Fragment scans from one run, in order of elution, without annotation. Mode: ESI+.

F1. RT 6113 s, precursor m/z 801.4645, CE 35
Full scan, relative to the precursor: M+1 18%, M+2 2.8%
1. 321.1119|30
2. 335.3644|40
3. 357.9149|38
4. 387.4774|43
5. 477.2294|28
6. 491.3365|74
7. 491.9702|38
8. 493.5620|38
9. 505.3392|30
10. 519.3526|78
11. 521.3467|54
12. 523.2755|1000
13. 535.3343|162
14. 546.1503|41
15. 549.3393|27
16. 551.5477|49
17. 558.5643|74
18. 592.5208|30
19. 607.4099|49
20. 612.7319|41
21. 635.3561|32
22. 638.5714|30
23. 641.5748|32
24. 659.5995|41
25. 660.4242|35
26. 691.7276|57
27. 698.1166|35
28. 704.3593|30
29. 725.7021|29
30. 741.6028|67
31. 742.5392|122
32. 755.6684|163
33. 763.2735|27
34. 782.5269|271
35. 783.6246|141
36. 784.8465|57

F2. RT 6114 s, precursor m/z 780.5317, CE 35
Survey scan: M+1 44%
1. 223.1059|101
2. 256.1739|112
3. 369.2104|170
4. 430.4172|112
5. 453.4101|124
6. 467.2361|216
7. 469.5416|101
8. 470.3171|183
9. 483.6956|227
10. 501.2082|135
11. 510.5201|125
12. 523.6539|182
13. 536.8632|125
14. 559.8119|118
15. 585.4078|158
16. 586.0876|270
17. 592.5579|124
18. 600.4825|185
19. 604.8568|135
20. 607.4819|235
21. 663.9203|147
22. 665.5368|124
23. 667.5172|252
24. 695.2823|101
25. 698.8868|158
26. 713.2856|135
27. 719.3751|135
28. 720.7350|127
29. 730.9332|228
30. 734.7991|365
31. 735.5364|157
32. 743.5574|307
33. 744.3096|216
34. 757.0424|307
35. 761.6349|418
36. 762.6298|1000

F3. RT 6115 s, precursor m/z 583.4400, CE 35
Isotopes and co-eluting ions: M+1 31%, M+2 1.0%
1. 211.1660|38
2. 253.1765|36
3. 325.3090|58
4. 327.3358|43
5. 335.4087|47
6. 337.4003|38
7. 339.3113|48
8. 353.3880|64
9. 365.3755|43
10. 367.2878|52
11. 379.4346|51
12. 381.4306|54
13. 391.3963|52
14. 395.3547|51
15. 407.4184|59
16. 409.4819|35
17. 423.4194|50
18. 463.4485|47
19. 471.4236|43
20. 473.4379|261
21. 485.5829|54
22. 489.5601|41
23. 491.4958|816
24. 495.5534|43
25. 499.5496|56
26. 501.5101|44
27. 509.5676|322
28. 513.4742|80
29. 523.4445|37
30. 527.4230|86
31. 529.5982|67
32. 537.5567|51
33. 547.5666|123
34. 555.5810|38
35. 565.0081|201
36. 565.6554|1000

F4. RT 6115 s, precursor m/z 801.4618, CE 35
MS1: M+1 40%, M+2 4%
1. 364.3487|62
2. 421.2902|39
3. 430.4891|74
4. 433.1733|126
5. 491.3562|47
6. 504.9706|51
7. 508.5472|39
8. 517.5522|38
9. 519.5733|35
10. 520.3963|44
11. 521.5228|231
12. 523.3531|1000
13. 535.3560|411
14. 537.8589|43
15. 551.4094|43
16. 567.5977|51
17. 590.7116|43
18. 617.1663|62
19. 632.4907|39
20. 656.3100|51
21. 701.3882|39
22. 703.5745|55
23. 712.1391|31
24. 714.2903|54
25. 727.4877|55
26. 738.6706|59
27. 741.5255|62
28. 742.3963|136
29. 744.3605|160
30. 749.2298|39
31. 759.8686|39
32. 765.6815|27
33. 769.3142|43
34. 782.5918|468
35. 783.7171|70
36. 784.8738|86

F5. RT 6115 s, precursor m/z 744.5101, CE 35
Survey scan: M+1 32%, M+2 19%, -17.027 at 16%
1. 295.2749|13
2. 491.6594|22
3. 509.5364|38
4. 527.4981|106
5. 545.4095|221
6. 555.2689|11
7. 563.2936|226
8. 565.5916|37
9. 581.6380|35
10. 583.5589|1000
11. 595.5710|17
12. 607.6188|20
13. 625.5639|15
14. 655.5668|11
15. 673.6526|29
16. 691.5305|49
17. 708.8954|27
18. 709.5303|216
19. 726.7634|59
20. 727.3652|432

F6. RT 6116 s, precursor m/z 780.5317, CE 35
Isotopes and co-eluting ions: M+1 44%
1. 329.1578|103
2. 368.2001|126
3. 417.2255|119
4. 446.7577|96
5. 471.3370|96
6. 480.7352|104
7. 505.3234|96
8. 521.3575|104
9. 528.6551|148
10. 532.2572|81
11. 537.3870|96
12. 554.5276|111
13. 569.4575|154
14. 571.6347|74
15. 579.2075|81
16. 581.2758|141
17. 582.8862|134
18. 583.7640|89
19. 585.3871|96
20. 592.4301|74
21. 597.2723|74
22. 599.8033|171
23. 601.1832|81
24. 608.6447|113
25. 617.5444|928
26. 619.4742|75
27. 625.3495|74
28. 651.4222|89
29. 655.6618|89
30. 713.8890|89
31. 726.8278|127
32. 736.6237|176
33. 749.5422|147
34. 750.5809|134
35. 763.2549|1000
36. 764.0300|563

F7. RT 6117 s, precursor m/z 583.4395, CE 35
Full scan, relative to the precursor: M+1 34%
1. 223.2050|35
2. 251.1028|30
3. 297.3105|32
4. 311.3790|31
5. 321.2769|30
6. 325.3596|53
7. 337.4096|47
8. 339.3883|40
9. 367.3357|40
10. 379.3796|33
11. 391.4418|39
12. 393.4535|71
13. 395.4651|47
14. 405.3875|30
15. 409.4272|37
16. 421.4896|50
17. 431.4674|34
18. 459.4555|30
19. 463.5317|51
20. 471.4993|32
21. 473.4517|246
22. 485.5430|64
23. 487.4976|38
24. 491.5776|732
25. 495.5113|43
26. 499.3812|51
27. 509.5051|318
28. 513.5302|76
29. 527.5839|71
30. 529.6346|62
31. 537.5428|47
32. 541.5121|37
33. 547.5706|125
34. 555.6089|44
35. 564.5938|50
36. 565.5699|1000

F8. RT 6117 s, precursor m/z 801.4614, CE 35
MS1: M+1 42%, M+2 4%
1. 325.3075|27
2. 333.0677|21
3. 343.3102|38
4. 399.2680|57
5. 439.7454|30
6. 469.1264|30
7. 491.5425|63
8. 507.9588|30
9. 522.5446|204
10. 523.3501|1000
11. 535.3831|327
12. 549.5409|94
13. 567.4014|53
14. 581.5767|60
15. 599.5312|41
16. 653.3796|24
17. 675.7819|33
18. 741.6935|24
19. 742.4971|30
20. 743.5748|70
21. 744.6104|46
22. 745.6349|44
23. 755.7237|108
24. 764.3675|46
25. 782.5317|135
26. 783.6386|114
27. 784.5705|27

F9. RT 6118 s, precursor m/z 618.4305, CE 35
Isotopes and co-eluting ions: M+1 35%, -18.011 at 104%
1. 207.1055|57
2. 208.1733|48
3. 209.2379|34
4. 221.2107|88
5. 222.0844|50
6. 241.2184|42
7. 299.2260|58
8. 307.3738|32
9. 311.1324|92
10. 313.2705|55
11. 337.2919|46
12. 352.3885|958
13. 373.1967|32
14. 389.3184|46
15. 390.8062|77
16. 391.4198|310
17. 419.1392|62
18. 432.3129|97
19. 441.3878|58
20. 471.5047|34
21. 472.2958|62
22. 481.3123|48
23. 486.4094|38
24. 507.6940|68
25. 525.5070|201
26. 526.5196|210
27. 538.5277|363
28. 543.6380|58
29. 560.6579|39
30. 574.4203|64
31. 582.3875|174
32. 599.5415|565
33. 600.5637|1000
34. 603.5659|192
35. 604.1670|32
36. 608.8652|46

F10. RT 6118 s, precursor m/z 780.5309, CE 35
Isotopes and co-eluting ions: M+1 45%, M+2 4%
1. 353.2825|89
2. 385.1840|77
3. 397.2765|60
4. 450.3406|49
5. 487.5314|77
6. 489.9629|43
7. 495.9816|83
8. 529.7761|38
9. 596.6078|43
10. 599.6627|148
11. 601.4935|83
12. 605.5935|71
13. 616.3832|60
14. 617.3591|568
15. 630.4595|54
16. 632.1595|94
17. 683.7996|76
18. 685.7903|82
19. 691.8540|71
20. 721.5633|88
21. 730.8914|99
22. 732.1971|88
23. 735.5047|72
24. 736.1366|88
25. 737.7529|142
26. 752.4973|166
27. 763.3812|1000
28. 764.1495|71

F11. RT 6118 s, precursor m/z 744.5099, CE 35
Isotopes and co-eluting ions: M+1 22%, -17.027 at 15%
1. 295.3047|10
2. 509.4791|34
3. 527.4712|108
4. 545.4920|177
5. 562.7747|19
6. 563.4152|134
7. 565.6141|44
8. 581.5297|58
9. 583.5346|1000
10. 595.6816|15
11. 607.6553|15
12. 625.6438|10
13. 673.6016|24
14. 691.6270|46
15. 708.7695|14
16. 709.4507|156
17. 726.7652|41
18. 727.4038|282

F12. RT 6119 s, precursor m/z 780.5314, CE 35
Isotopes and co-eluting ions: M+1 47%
1. 253.0555|191
2. 263.8063|175
3. 275.0292|255
4. 289.0879|126
5. 293.0376|207
6. 400.2897|142
7. 401.4091|175
8. 415.4671|271
9. 420.3312|175
10. 449.4652|174
11. 451.5280|207
12. 469.4205|288
13. 486.5109|174
14. 501.0936|239
15. 503.5828|242
16. 505.1904|174
17. 543.3781|483
18. 573.3716|239
19. 574.4818|335
20. 584.6754|243
21. 607.5247|110
22. 617.4437|638
23. 619.5089|158
24. 682.4406|401
25. 690.6148|174
26. 707.6322|444
27. 709.5330|191
28. 713.5584|400
29. 720.4509|110
30. 723.5385|158
31. 735.8190|336
32. 736.5431|238
33. 737.2372|207
34. 743.9166|126
35. 744.8252|379
36. 763.5160|1000

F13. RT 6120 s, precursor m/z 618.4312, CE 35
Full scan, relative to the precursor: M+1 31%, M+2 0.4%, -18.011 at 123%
1. 207.2418|83
2. 221.1024|180
3. 223.2312|57
4. 225.0533|73
5. 271.1933|70
6. 287.2744|92
7. 299.0513|59
8. 327.2456|53
9. 335.1757|59
10. 337.3025|51
11. 352.3058|1000
12. 356.7955|62
13. 363.4366|65
14. 364.7598|77
15. 377.2711|68
16. 378.3979|125
17. 389.2971|209
18. 391.3711|354
19. 420.3856|55
20. 425.3085|55
21. 431.4642|51
22. 433.4541|72
23. 498.5071|60
24. 516.3679|52
25. 523.3199|62
26. 524.4349|55
27. 525.4911|417
28. 526.5401|301
29. 538.3736|318
30. 559.3229|57
31. 562.4232|53
32. 581.8181|150
33. 599.5696|690
34. 600.4334|894
35. 601.4643|79
36. 603.3848|88

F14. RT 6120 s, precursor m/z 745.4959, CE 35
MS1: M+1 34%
1. 277.2317|11
2. 295.3002|16
3. 473.4872|12
4. 491.5054|20
5. 509.5441|33
6. 527.4774|122
7. 545.3951|151
8. 563.3017|149
9. 565.6085|39
10. 581.5642|43
11. 583.5582|1000
12. 595.6379|16
13. 607.7411|11
14. 673.5950|32
15. 691.5057|41
16. 709.4313|145
17. 726.8409|42
18. 727.5632|203

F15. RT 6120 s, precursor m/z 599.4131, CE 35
1. 211.2122|57
2. 221.1401|156
3. 235.2597|86
4. 247.3059|60
5. 259.2313|75
6. 261.3044|55
7. 275.1981|59
8. 285.2124|65
9. 298.2788|57
10. 299.2577|111
11. 311.1584|67
12. 315.1195|58
13. 329.2360|49
14. 361.4470|54
15. 365.3880|61
16. 373.2485|55
17. 377.3291|75
18. 378.4564|61
19. 379.3196|50
20. 391.3066|179
21. 413.4571|50
22. 419.2897|82
23. 425.4286|71
24. 431.3847|131
25. 441.4407|54
26. 499.5026|52
27. 507.4162|249
28. 525.3765|54
29. 539.2534|257
30. 540.3895|106
31. 541.6360|61
32. 543.4210|56
33. 555.3130|89
34. 563.5026|205
35. 580.6786|96
36. 581.5472|1000

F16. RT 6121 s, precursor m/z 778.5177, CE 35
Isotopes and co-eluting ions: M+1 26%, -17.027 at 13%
1. 239.2781|241
2. 381.0936|225
3. 422.9728|241
4. 447.2835|627
5. 477.8081|308
6. 494.4532|274
7. 501.7689|209
8. 503.9055|273
9. 512.4213|322
10. 547.4031|193
11. 584.7484|307
12. 587.8615|242
13. 602.4949|291
14. 615.7347|806
15. 616.9789|245
16. 643.0605|260
17. 648.2698|193
18. 656.4424|371
19. 661.6874|242
20. 685.7686|274
21. 687.9093|276
22. 696.5779|279
23. 699.6492|371
24. 704.4219|274
25. 714.2710|453
26. 716.9017|401
27. 717.7612|518
28. 718.5706|306
29. 725.1119|401
30. 730.7173|209
31. 743.2915|452
32. 746.3691|273
33. 759.5363|964
34. 760.2404|1000
35. 761.0816|321
36. 761.7166|399

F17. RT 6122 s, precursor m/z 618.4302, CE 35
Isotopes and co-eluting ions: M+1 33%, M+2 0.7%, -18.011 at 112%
1. 209.1606|56
2. 221.1701|220
3. 247.2501|67
4. 309.2596|74
5. 311.1885|150
6. 325.3691|42
7. 347.0527|37
8. 352.2672|809
9. 363.7462|43
10. 364.3807|52
11. 365.3189|221
12. 378.3770|134
13. 389.1569|82
14. 391.4079|475
15. 392.3615|58
16. 420.4987|42
17. 432.3922|71
18. 443.3491|59
19. 444.5349|41
20. 472.4745|151
21. 481.4530|62
22. 518.3406|48
23. 523.6180|69
24. 524.8527|73
25. 525.4818|442
26. 526.4837|369
27. 538.3558|536
28. 560.4295|84
29. 581.6887|181
30. 582.6597|134
31. 585.1384|34
32. 589.3996|69
33. 599.5346|1000
34. 600.4665|857
35. 601.1728|41
36. 603.5803|168

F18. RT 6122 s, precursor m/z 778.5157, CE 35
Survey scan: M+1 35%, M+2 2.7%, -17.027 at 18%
1. 223.1805|188
2. 260.1079|204
3. 281.0988|362
4. 293.2322|256
5. 295.2090|219
6. 335.1780|156
7. 345.3843|314
8. 390.4196|188
9. 401.3839|346
10. 422.4562|188
11. 431.0627|347
12. 437.7875|188
13. 447.2129|268
14. 494.3859|347
15. 505.1595|172
16. 523.5035|268
17. 545.4698|188
18. 555.3760|172
19. 565.6877|442
20. 584.4595|188
21. 585.3491|236
22. 586.3464|236
23. 595.5009|190
24. 603.2429|315
25. 615.6295|521
26. 616.3163|188
27. 688.5191|252
28. 717.5367|675
29. 719.7186|316
30. 722.1525|268
31. 741.4226|563
32. 743.2149|314
33. 746.7818|172
34. 759.3448|846
35. 760.1166|1000
36. 761.2276|284

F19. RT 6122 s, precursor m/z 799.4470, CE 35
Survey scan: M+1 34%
1. 285.0973|88
2. 299.1947|23
3. 367.4074|29
4. 403.6768|59
5. 451.0704|41
6. 491.4312|41
7. 503.5812|29
8. 507.3585|939
9. 519.3826|150
10. 521.3148|247
11. 549.4753|433
12. 553.4721|33
13. 570.2374|32
14. 586.1958|29
15. 638.5569|35
16. 686.6167|47
17. 695.8000|80
18. 701.4871|98
19. 720.3278|54
20. 723.1020|38
21. 727.4463|44
22. 740.3342|30
23. 744.1713|29
24. 754.6529|62
25. 765.4902|76
26. 768.1686|42
27. 781.5429|1000
28. 782.1817|26
29. 783.2451|38

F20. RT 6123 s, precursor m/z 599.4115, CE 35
1. 180.9912|61
2. 209.2215|50
3. 211.2520|63
4. 215.1115|61
5. 221.0945|315
6. 223.2830|95
7. 247.1685|48
8. 249.2574|72
9. 273.1949|77
10. 287.2941|49
11. 293.3487|59
12. 299.3145|114
13. 321.3090|47
14. 327.3881|43
15. 341.3253|65
16. 347.2726|51
17. 359.3679|60
18. 365.4026|76
19. 377.2782|170
20. 378.4033|54
21. 387.3513|42
22. 391.3121|127
23. 413.3919|68
24. 419.4114|207
25. 431.3175|179
26. 441.3796|51
27. 507.4992|307
28. 523.3573|52
29. 539.4736|94
30. 543.3061|88
31. 555.3240|108
32. 557.5460|86
33. 563.5266|105
34. 571.5125|63
35. 580.7251|197
36. 581.4890|1000

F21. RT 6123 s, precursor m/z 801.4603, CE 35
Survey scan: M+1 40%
1. 305.1892|41
2. 325.2410|31
3. 333.3494|29
4. 465.1600|33
5. 508.2430|21
6. 509.4249|102
7. 521.4117|24
8. 523.3298|1000
9. 524.4467|215
10. 535.4422|163
11. 547.7808|36
12. 550.5090|31
13. 553.4855|74
14. 579.6107|26
15. 603.2298|22
16. 605.8010|24
17. 611.6162|41
18. 623.4979|21
19. 633.4293|38
20. 649.4721|21
21. 713.5637|36
22. 716.3079|31
23. 717.7151|33
24. 743.0932|33
25. 757.7384|43
26. 783.7004|253

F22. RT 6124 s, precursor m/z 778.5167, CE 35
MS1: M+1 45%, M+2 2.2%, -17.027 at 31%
1. 282.2426|205
2. 333.2944|130
3. 336.1960|159
4. 393.7546|146
5. 397.1962|188
6. 415.0327|130
7. 484.1472|336
8. 505.6839|233
9. 565.0263|175
10. 573.4266|174
11. 616.7480|247
12. 620.6409|189
13. 644.3448|422
14. 658.0562|129
15. 663.3670|203
16. 666.6696|145
17. 675.7939|232
18. 688.5480|411
19. 689.5239|203
20. 690.4400|130
21. 695.4990|233
22. 697.4052|208
23. 698.6667|189
24. 701.6679|277
25. 709.5201|130
26. 711.4509|203
27. 717.6782|159
28. 719.6189|422
29. 742.5549|306
30. 743.5692|90
31. 759.7224|860
32. 760.6981|1000
33. 761.3528|114

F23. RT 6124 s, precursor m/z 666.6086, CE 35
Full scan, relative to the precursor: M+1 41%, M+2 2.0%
1. 255.2610|52
2. 324.3220|52
3. 325.3006|45
4. 384.7844|56
5. 396.8847|56
6. 402.4737|65
7. 408.4731|60
8. 421.2318|74
9. 435.2377|65
10. 443.5039|43
11. 496.6880|69
12. 517.4453|39
13. 547.8857|65
14. 550.6285|47
15. 595.8372|43
16. 599.7186|52
17. 610.3664|125
18. 617.4014|185
19. 620.4069|134
20. 630.0443|138
21. 635.4250|164
22. 648.2753|1000
23. 648.8939|587
24. 650.0457|52

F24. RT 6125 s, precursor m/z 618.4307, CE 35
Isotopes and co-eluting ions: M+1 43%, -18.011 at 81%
1. 195.0991|94
2. 197.2090|136
3. 221.2175|74
4. 222.2487|94
5. 237.2853|106
6. 263.1744|105
7. 285.2483|94
8. 287.1198|105
9. 299.0856|68
10. 351.2584|161
11. 352.4065|1000
12. 353.3774|763
13. 364.3212|70
14. 365.2229|144
15. 375.4507|160
16. 379.1708|89
17. 389.4089|97
18. 391.2533|210
19. 392.4805|133
20. 421.1103|144
21. 427.4410|125
22. 433.4531|179
23. 494.6990|126
24. 508.1939|70
25. 525.6040|222
26. 526.3563|245
27. 527.5617|386
28. 533.5799|109
29. 551.8492|67
30. 560.4998|82
31. 561.8173|207
32. 575.7575|70
33. 583.5187|202
34. 600.7551|842
35. 601.5173|870
36. 604.4065|175

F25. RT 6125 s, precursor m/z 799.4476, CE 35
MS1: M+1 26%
1. 303.3164|72
2. 327.0205|25
3. 331.3418|97
4. 335.9225|39
5. 342.0853|29
6. 416.1429|32
7. 436.4821|58
8. 459.7095|25
9. 469.0887|39
10. 500.2789|29
11. 503.2333|32
12. 507.2676|1000
13. 519.4706|147
14. 521.4675|478
15. 549.3948|464
16. 583.0406|39
17. 595.1081|43
18. 611.3732|87
19. 654.6296|32
20. 664.5950|54
21. 685.5178|61
22. 690.5085|40
23. 701.8380|32
24. 730.7009|39
25. 739.5333|36
26. 741.0666|55
27. 743.6674|50
28. 763.5638|58
29. 772.0729|83
30. 781.0174|194
31. 781.6613|853

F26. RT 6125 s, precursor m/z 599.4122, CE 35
1. 203.1349|70
2. 207.2031|55
3. 221.1638|165
4. 223.2144|96
5. 233.1337|69
6. 259.2091|61
7. 261.2639|106
8. 271.1086|69
9. 277.2833|61
10. 281.2845|77
11. 285.2688|73
12. 287.1935|59
13. 299.3045|77
14. 311.2560|81
15. 319.2889|50
16. 327.2752|54
17. 365.1708|51
18. 377.3481|108
19. 378.4291|46
20. 379.3972|49
21. 391.4241|130
22. 401.3607|55
23. 405.2424|57
24. 413.3956|77
25. 419.3864|102
26. 431.4567|158
27. 493.3170|56
28. 507.4562|253
29. 519.4533|47
30. 539.3381|102
31. 543.4070|100
32. 555.4802|47
33. 563.4046|157
34. 571.3594|73
35. 580.7952|219
36. 581.5543|1000

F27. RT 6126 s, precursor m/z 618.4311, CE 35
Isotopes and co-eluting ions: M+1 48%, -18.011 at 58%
1. 176.0934|42
2. 208.9166|50
3. 210.9711|42
4. 247.0162|63
5. 325.2652|66
6. 344.2383|61
7. 347.0549|44
8. 352.2456|921
9. 353.3502|505
10. 365.4527|120
11. 378.2744|81
12. 389.2676|157
13. 390.4143|106
14. 391.3270|101
15. 429.3433|61
16. 433.1732|94
17. 472.2264|129
18. 473.2895|50
19. 508.3791|50
20. 512.5413|66
21. 517.5746|42
22. 519.3074|54
23. 526.5701|377
24. 527.5523|147
25. 538.3702|44
26. 539.4172|168
27. 544.7598|39
28. 545.8005|53
29. 560.5421|52
30. 561.5554|70
31. 582.4650|61
32. 583.4283|114
33. 600.4810|507
34. 601.4749|1000
35. 603.6169|57
36. 604.5123|83

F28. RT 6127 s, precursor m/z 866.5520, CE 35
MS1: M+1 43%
1. 262.1623|118
2. 275.1493|79
3. 303.1253|102
4. 485.1851|87
5. 503.4073|94
6. 521.1794|126
7. 559.2249|64
8. 569.1510|97
9. 579.6076|95
10. 659.7270|63
11. 666.8389|120
12. 667.5828|111
13. 685.5693|110
14. 702.4036|87
15. 744.3622|79
16. 778.5380|71
17. 781.6767|119
18. 812.5136|103
19. 817.7667|96
20. 820.4854|110
21. 835.9258|96
22. 847.7403|213
23. 849.0463|1000

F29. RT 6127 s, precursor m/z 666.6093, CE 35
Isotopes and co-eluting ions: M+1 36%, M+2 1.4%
1. 221.0688|180
2. 319.3795|179
3. 340.1324|128
4. 344.2811|167
5. 387.4262|141
6. 393.4698|128
7. 410.0178|347
8. 414.3978|76
9. 436.2190|153
10. 438.1237|128
11. 480.8969|154
12. 485.6797|142
13. 500.4167|141
14. 506.3997|460
15. 511.2100|192
16. 559.5670|153
17. 585.8105|167
18. 589.3627|271
19. 599.0537|179
20. 609.9680|437
21. 613.5288|180
22. 617.3710|306
23. 621.6586|308
24. 622.5022|141
25. 630.6246|166
26. 631.4493|232
27. 635.6738|115
28. 648.1071|564
29. 648.7549|1000
30. 649.4175|768
31. 650.0506|178

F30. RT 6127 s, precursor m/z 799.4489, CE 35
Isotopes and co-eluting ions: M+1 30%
1. 241.1928|31
2. 298.2053|43
3. 330.9916|31
4. 409.0229|34
5. 428.8224|55
6. 491.4706|34
7. 503.4484|162
8. 507.2338|1000
9. 507.8508|21
10. 519.4523|181
11. 521.3220|138
12. 547.1019|40
13. 549.4766|500
14. 569.6454|27
15. 582.2123|46
16. 599.6554|52
17. 619.2271|34
18. 626.5226|46
19. 627.4785|32
20. 637.0302|34
21. 642.1940|55
22. 663.5574|65
23. 667.1264|28
24. 683.6633|35
25. 710.5968|37
26. 711.5831|25
27. 725.4196|31
28. 739.9373|62
29. 743.7601|52
30. 781.0375|248
31. 781.6647|233

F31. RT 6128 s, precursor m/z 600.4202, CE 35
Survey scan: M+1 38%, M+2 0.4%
1. 213.2728|33
2. 221.1431|92
3. 223.1839|67
4. 227.2843|61
5. 255.1870|31
6. 271.1180|85
7. 273.0423|30
8. 274.2837|81
9. 280.9138|33
10. 287.3311|109
11. 298.2639|37
12. 300.2389|72
13. 335.3901|50
14. 339.2582|33
15. 343.3649|50
16. 357.1834|33
17. 362.1346|74
18. 375.3960|71
19. 393.3505|41
20. 415.3671|87
21. 427.3270|46
22. 432.7293|44
23. 444.5287|80
24. 458.4058|31
25. 468.3932|29
26. 490.8808|63
27. 509.5928|207
28. 517.1932|35
29. 527.3334|61
30. 547.3318|48
31. 565.4015|37
32. 582.5593|264
33. 583.4090|1000
34. 585.0561|46
35. 585.7028|33
36. 586.4715|39

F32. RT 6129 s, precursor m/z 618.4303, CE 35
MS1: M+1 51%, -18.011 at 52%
1. 207.2434|68
2. 209.1686|57
3. 217.2636|57
4. 223.0330|91
5. 225.2026|77
6. 287.2103|70
7. 299.1545|57
8. 332.3568|48
9. 333.3459|143
10. 352.2746|847
11. 353.4101|548
12. 360.3450|103
13. 376.9893|63
14. 378.4124|196
15. 389.3124|161
16. 390.3998|81
17. 391.3308|205
18. 392.3308|81
19. 420.6523|52
20. 433.5225|63
21. 438.3299|85
22. 482.1042|48
23. 485.3578|48
24. 517.5922|60
25. 525.1781|76
26. 526.5690|463
27. 527.5193|349
28. 538.3770|96
29. 539.4537|177
30. 559.2119|85
31. 560.5726|48
32. 564.3662|62
33. 583.0231|72
34. 600.7415|484
35. 601.6317|1000
36. 604.5834|146

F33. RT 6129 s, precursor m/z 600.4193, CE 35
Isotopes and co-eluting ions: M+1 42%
1. 209.1566|102
2. 211.1764|90
3. 221.1884|241
4. 223.2434|97
5. 233.0270|109
6. 237.1448|66
7. 247.2324|171
8. 269.1623|82
9. 275.1888|73
10. 285.1932|102
11. 289.3593|115
12. 297.1487|64
13. 311.2893|74
14. 324.3226|64
15. 337.3787|106
16. 361.3972|74
17. 377.4381|178
18. 378.3311|119
19. 391.2596|215
20. 419.4359|328
21. 420.3612|150
22. 431.5173|141
23. 490.2355|103
24. 507.4443|161
25. 508.4833|135
26. 520.4415|72
27. 540.3383|77
28. 542.6305|61
29. 543.4860|73
30. 544.5219|117
31. 556.0619|69
32. 563.3954|130
33. 564.2339|115
34. 571.5482|89
35. 581.4633|1000
36. 582.5655|760

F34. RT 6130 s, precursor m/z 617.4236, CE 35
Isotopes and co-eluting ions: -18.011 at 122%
1. 181.0551|27
2. 193.1601|18
3. 197.1692|28
4. 203.2032|31
5. 207.1984|18
6. 209.1270|29
7. 221.1593|175
8. 223.1826|18
9. 225.0908|92
10. 233.2834|20
11. 235.1962|43
12. 287.2988|35
13. 291.2783|29
14. 299.2664|23
15. 341.3045|21
16. 351.3657|23
17. 361.2612|26
18. 364.3412|26
19. 373.0567|26
20. 377.3560|20
21. 387.4507|20
22. 391.3721|40
23. 409.4254|43
24. 431.4943|48
25. 459.3948|27
26. 507.5327|35
27. 511.3419|31
28. 525.4366|1000
29. 537.9792|21
30. 543.5234|26
31. 558.3111|21
32. 559.4576|21
33. 563.4897|25
34. 581.6408|163
35. 598.8807|266
36. 599.5399|590

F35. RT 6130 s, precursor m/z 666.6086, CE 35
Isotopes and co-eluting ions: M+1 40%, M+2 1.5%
1. 215.1572|171
2. 219.0381|128
3. 231.0819|171
4. 265.0061|142
5. 324.1068|99
6. 356.1602|254
7. 368.1594|156
8. 383.1303|184
9. 436.4224|199
10. 455.4246|228
11. 469.4713|328
12. 474.1471|228
13. 524.2764|100
14. 531.0504|213
15. 536.6257|227
16. 551.4811|127
17. 554.3210|699
18. 599.7200|228
19. 613.1507|440
20. 617.2100|371
21. 620.6183|242
22. 621.6306|185
23. 633.6596|257
24. 634.4663|370
25. 639.3321|283
26. 648.2915|1000
27. 648.9834|567
28. 650.0850|271
29. 651.4007|171

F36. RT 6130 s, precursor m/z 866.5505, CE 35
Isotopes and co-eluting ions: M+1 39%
1. 355.3866|71
2. 366.3547|96
3. 441.3276|103
4. 503.2051|79
5. 531.2010|135
6. 543.7946|63
7. 571.4582|95
8. 586.7620|111
9. 612.7911|111
10. 614.6617|103
11. 642.9638|95
12. 677.7000|95
13. 685.3018|191
14. 691.6642|120
15. 703.6011|79
16. 710.3514|79
17. 712.4116|95
18. 714.5508|79
19. 769.2509|104
20. 796.4608|72
21. 807.8336|318
22. 832.6483|143
23. 847.6249|238
24. 848.8554|1000

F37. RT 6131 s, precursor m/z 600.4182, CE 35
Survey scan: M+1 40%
1. 171.1925|71
2. 208.9715|91
3. 221.2383|355
4. 223.2092|115
5. 233.1805|90
6. 237.2520|146
7. 247.1629|80
8. 249.1243|75
9. 251.2105|86
10. 255.2811|111
11. 270.1261|83
12. 287.3368|135
13. 289.1812|106
14. 299.2488|143
15. 313.3194|130
16. 352.3651|94
17. 365.0740|110
18. 378.3629|100
19. 389.2822|103
20. 391.3986|130
21. 413.3317|84
22. 417.0367|97
23. 419.4916|354
24. 431.3780|167
25. 432.3375|106
26. 443.3972|95
27. 457.4940|81
28. 500.5530|83
29. 507.4908|117
30. 508.6677|106
31. 541.7960|73
32. 543.4531|124
33. 544.6508|91
34. 564.4850|227
35. 581.5082|854
36. 582.6033|1000

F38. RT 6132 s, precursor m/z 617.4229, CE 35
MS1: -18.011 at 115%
1. 195.1021|19
2. 197.1681|51
3. 207.1178|26
4. 209.1225|49
5. 211.0732|25
6. 221.0554|158
7. 223.0730|34
8. 225.1616|45
9. 233.1623|52
10. 235.2314|21
11. 247.2129|41
12. 251.2164|22
13. 263.2453|19
14. 271.2226|19
15. 275.2577|27
16. 286.2900|21
17. 291.2315|33
18. 299.2137|40
19. 329.3299|20
20. 359.6561|21
21. 364.4323|30
22. 373.4254|20
23. 375.1676|21
24. 377.2739|23
25. 379.3832|20
26. 389.4055|31
27. 391.3715|47
28. 413.2655|21
29. 431.3325|46
30. 443.4590|20
31. 459.3896|30
32. 511.3789|38
33. 525.4858|1000
34. 581.3979|164
35. 598.5306|131
36. 599.5654|787

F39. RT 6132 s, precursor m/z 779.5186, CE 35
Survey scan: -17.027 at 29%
1. 368.3854|166
2. 405.2767|167
3. 408.6619|167
4. 411.3552|321
5. 413.1967|232
6. 439.2786|154
7. 448.1143|244
8. 485.4707|140
9. 507.5181|180
10. 533.4363|346
11. 571.5024|180
12. 581.7274|322
13. 585.4525|180
14. 586.9936|167
15. 608.5481|231
16. 613.5504|242
17. 615.7165|333
18. 616.4630|166
19. 645.9592|205
20. 651.3937|141
21. 687.7679|141
22. 689.3793|205
23. 693.7443|143
24. 694.8311|413
25. 695.7475|326
26. 701.2523|221
27. 702.8365|167
28. 706.8111|244
29. 719.4330|515
30. 720.8338|143
31. 730.6465|154
32. 732.4906|154
33. 734.6608|181
34. 760.8536|1000
35. 761.5296|203
36. 762.1784|128

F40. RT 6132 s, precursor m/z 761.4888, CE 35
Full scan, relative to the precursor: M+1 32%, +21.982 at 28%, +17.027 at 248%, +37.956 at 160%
1. 236.9907|177
2. 237.9948|135
3. 266.9493|121
4. 275.1174|198
5. 295.3606|176
6. 367.3014|120
7. 372.2101|165
8. 377.6584|319
9. 471.5643|165
10. 507.4053|143
11. 510.7737|319
12. 519.4919|110
13. 527.4952|279
14. 528.6808|132
15. 546.2777|110
16. 547.4818|703
17. 553.4893|143
18. 563.2232|121
19. 565.3226|165
20. 595.3182|132
21. 600.3773|132
22. 607.2640|132
23. 612.0325|243
24. 632.6013|188
25. 655.6271|187
26. 658.8252|125
27. 666.3823|131
28. 677.5684|145
29. 687.7529|254
30. 711.1815|165
31. 711.8447|274
32. 725.1959|746
33. 742.4241|557
34. 743.0388|1000
35. 743.6584|1000
36. 746.7464|214

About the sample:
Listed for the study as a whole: Petroselinum crispum, blank sample
Mass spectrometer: LTQ-FT (Thermo Fisher Scientific)
Run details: cultivar: Paramount; treatment: cultivation shelf grown, 15N labeled; organism: Petroselinum crispum; tissue: shoot
Dataset: LC-MS analysis of parsley
